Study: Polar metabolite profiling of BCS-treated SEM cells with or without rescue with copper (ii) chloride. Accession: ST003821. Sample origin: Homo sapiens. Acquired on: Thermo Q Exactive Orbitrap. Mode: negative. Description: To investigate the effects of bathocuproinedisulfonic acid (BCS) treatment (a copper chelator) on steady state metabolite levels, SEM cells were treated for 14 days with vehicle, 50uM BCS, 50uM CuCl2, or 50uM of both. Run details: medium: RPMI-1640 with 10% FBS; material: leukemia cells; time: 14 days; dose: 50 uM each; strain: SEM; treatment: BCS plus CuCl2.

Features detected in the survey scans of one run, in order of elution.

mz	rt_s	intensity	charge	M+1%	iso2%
168.991	614	1.9e5	-	-	-
253.050	614	1.5e5	-	-	-
466.002	614	1.3e5	-	-	-
217.035	616	1.9e6	1	9	-
789.146	616	1.5e5	-	-	-
138.986	616	1.4e5	-	-	-
346.056	616	1.1e5	-	-	-
157.014	617	5.9e5	-	-	-
628.059	617	4.3e5	-	-	-
179.020	617	2.6e5	-	-	-
372.971	617	2.1e5	-	-	-
409.063	617	1.5e5	-	-	-
173.009	619	5.8e5	-	-	-
613.143	619	5.4e5	1	20	-
367.089	619	2.5e5	1	16	-
381.543	619	1.2e5	-	-	-
232.055	619	1.1e5	-	-	-
91.022	620	2.0e6	-	-	-
341.073	620	4.1e5	-	-	-
175.025	620	3.7e5	-	-	-
390.982	620	2.7e5	1	12	-
453.089	620	1.4e5	-	-	-
232.964	620	1.2e5	-	-	-
231.051	621	9.7e5	-	-	-
247.031	622	2.6e5	-	-	-
207.051	622	1.7e5	-	-	-
279.015	622	1.4e5	-	-	-
249.025	622	1.4e5	-	-	-
232.046	622	1.2e5	-	-	-
454.572	622	1.1e5	-	-	-
394.992	622	1.1e5	-	-	-
321.026	623	3.7e5	1	18	-
641.946	623	2.9e5	1	27	19
481.039	623	2.3e5	2	43	-
295.046	623	1.1e5	-	-	-
200.974	623	8.7e5	-	-	-
407.028	623	3.0e5	-	-	-
122.482	623	1.7e5	-	-	-
492.950	623	1.6e5	1	16	-
311.062	623	1.2e5	-	-	-
154.981	625	1.6e6	-	-	-
207.015	625	1.2e6	1	8	-
453.993	625	3.2e5	1	17	-
267.953	625	2.6e5	-	-	-
514.932	625	2.3e5	1	23	-
166.996	625	2.3e5	-	-	-
273.073	625	2.2e5	-	-	-
201.982	625	2.0e5	-	-	-
266.998	625	1.1e5	-	-	-
245.961	625	1.1e5	-	-	-
265.056	626	3.0e5	1	14	-
755.081	626	2.4e5	-	-	-
344.978	626	1.5e5	-	-	-
228.997	628	2.4e5	-	-	-
142.999	628	1.7e5	-	-	-
124.988	628	1.2e5	-	-	-
185.118	628	1.2e5	-	-	-
310.989	628	1.2e5	-	-	-
388.966	628	1.2e5	-	-	-
127.040	628	1.1e5	-	-	-
401.073	628	1.0e5	-	-	-
377.035	629	1.2e5	-	-	-
91.022	629	1.8e6	-	-	-
231.028	629	1.3e5	-	-	-
297.025	629	1.3e5	-	-	-
171.030	631	4.1e5	-	-	-
305.052	631	3.9e5	-	-	-
154.947	631	3.0e5	-	-	-
135.971	631	1.4e5	-	-	-
118.051	631	1.3e5	-	-	-
258.921	632	1.5e5	-	-	-
295.885	632	1.2e6	1	6	57
172.958	632	9.5e5	-	-	-
215.020	632	3.2e5	-	-	-
299.880	632	1.8e5	-	-	-
123.902	632	1.8e5	-	-	-
106.996	632	1.5e5	-	-	-
183.030	632	1.3e5	-	-	-
288.917	632	1.3e5	-	-	-
458.903	634	1.4e6	1	16	-
227.020	634	3.3e5	-	-	-
242.031	634	4.3e5	1	12	-
409.099	634	3.4e5	1	20	-
389.074	634	1.5e5	-	-	-
155.035	634	1.2e5	-	-	-
461.904	634	1.1e5	-	-	-
359.062	635	1.5e5	-	-	-
391.089	635	4.3e5	-	-	-
229.012	635	1.6e5	-	-	-
241.031	635	1.6e5	-	-	-
162.041	635	1.2e5	-	-	-
212.057	635	1.2e5	-	-	-
460.900	637	7.2e5	-	-	-
319.067	637	2.1e5	-	-	-
91.022	637	1.6e6	-	-	-
144.030	637	8.3e5	-	-	-
182.010	637	5.8e5	-	-	-
205.035	637	5.7e5	-	-	-
205.047	637	4.2e5	-	-	-
182.046	637	3.1e5	-	-	-
251.041	637	2.6e5	-	-	-
307.067	637	2.4e5	1	22	-
110.025	637	2.4e5	-	-	-
220.046	637	2.1e5	-	-	-
302.052	637	2.0e5	-	-	-
179.047	637	1.7e5	-	-	-
353.090	637	1.3e5	-	-	-
127.076	637	1.2e5	-	-	-
333.060	638	1.7e6	1	9	-
235.046	638	6.9e5	1	7	-
283.030	638	6.8e5	1	4	-
125.024	638	4.3e5	-	-	-
170.010	638	3.6e5	-	-	-
143.046	638	3.5e5	-	-	-
233.030	638	3.3e5	-	-	-
361.007	638	2.5e5	-	-	-
358.956	638	2.5e5	1	10	-
258.062	638	2.1e5	-	-	-
215.033	638	2.0e5	-	-	-
395.064	638	1.6e5	-	-	-
272.041	638	1.6e5	-	-	-
376.021	638	1.5e5	-	-	-
226.036	638	1.4e5	-	-	-
143.035	638	1.4e5	-	-	-
100.040	638	1.3e5	-	-	-
84.009	638	1.2e5	-	-	-
198.041	638	1.2e5	-	-	-
271.058	638	1.2e5	-	-	-
379.069	638	1.2e5	-	-	-
238.036	638	1.2e5	-	-	-
301.056	638	1.1e5	-	-	-
248.050	638	1.0e5	-	-	-
359.120	640	6.9e5	1	13	-
256.046	640	1.2e5	-	-	-
161.046	640	2.0e6	1	8	-
177.004	640	1.4e6	1	5	-
364.057	640	1.1e6	-	-	-
175.025	640	7.8e5	-	-	-
187.025	640	7.3e5	-	-	-
201.038	640	6.4e5	-	-	-
126.020	640	5.6e5	-	-	-
259.022	640	5.3e5	-	-	-
377.017	640	5.2e5	1	13	-
337.041	640	4.8e5	-	-	-
367.106	640	4.0e5	1	15	-
198.986	640	3.7e5	-	-	-
261.025	640	3.5e5	-	-	-
280.978	640	3.1e5	-	-	-
141.019	640	2.8e5	-	-	-
376.998	640	2.1e5	-	-	-
293.069	640	2.1e5	-	-	-
393.012	640	2.1e5	-	-	-
194.007	640	2.1e5	-	-	-
221.013	640	2.0e5	-	-	-
397.079	640	1.8e5	-	-	-
124.023	640	1.7e5	-	-	-
398.980	640	1.7e5	-	-	-
204.999	640	1.6e5	-	-	-
262.057	640	1.5e5	-	-	-
114.020	640	1.1e5	-	-	-
243.015	640	1.1e5	-	-	-
122.991	640	1.1e5	-	-	-
395.027	641	3.5e5	1	20	-
239.077	641	2.1e5	-	-	-
221.030	641	7.6e5	-	-	-
362.005	641	6.8e5	-	-	-
407.084	641	5.8e5	1	21	-
206.031	641	5.0e5	-	-	-
282.034	641	1.8e5	-	-	-
159.030	641	1.7e5	-	-	-
205.052	641	1.6e5	-	-	-
219.036	641	1.5e5	-	-	-
351.038	643	1.0e6	1	11	-
351.073	643	1.8e5	-	-	-
236.988	643	1.1e6	-	-	-
318.015	643	1.0e6	-	-	-
320.067	643	9.0e5	-	-	-
170.994	643	6.3e5	-	-	-
349.022	643	6.0e5	1	10	-
333.028	643	4.3e5	1	12	-
247.026	643	3.0e5	-	-	-
350.041	643	2.1e5	-	-	-
396.970	643	2.0e5	-	-	-
189.004	643	1.6e5	-	-	-
348.026	643	1.5e5	-	-	-
286.038	643	1.5e5	-	-	-
178.993	643	1.4e5	-	-	-
306.052	643	1.1e5	-	-	-
274.025	644	1.1e6	1	12	36
305.032	644	7.1e5	1	10	-
307.048	644	6.2e5	1	12	-
133.009	644	6.1e5	-	-	-
277.038	644	2.0e5	-	-	-
133.006	644	1.4e5	-	-	-
304.036	644	1.3e5	-	-	-
320.031	644	1.2e5	-	-	-
352.982	644	1.2e5	-	-	-
221.046	644	1.2e5	-	-	-
313.969	646	1.8e5	-	-	-
314.965	646	7.8e5	1	14	9
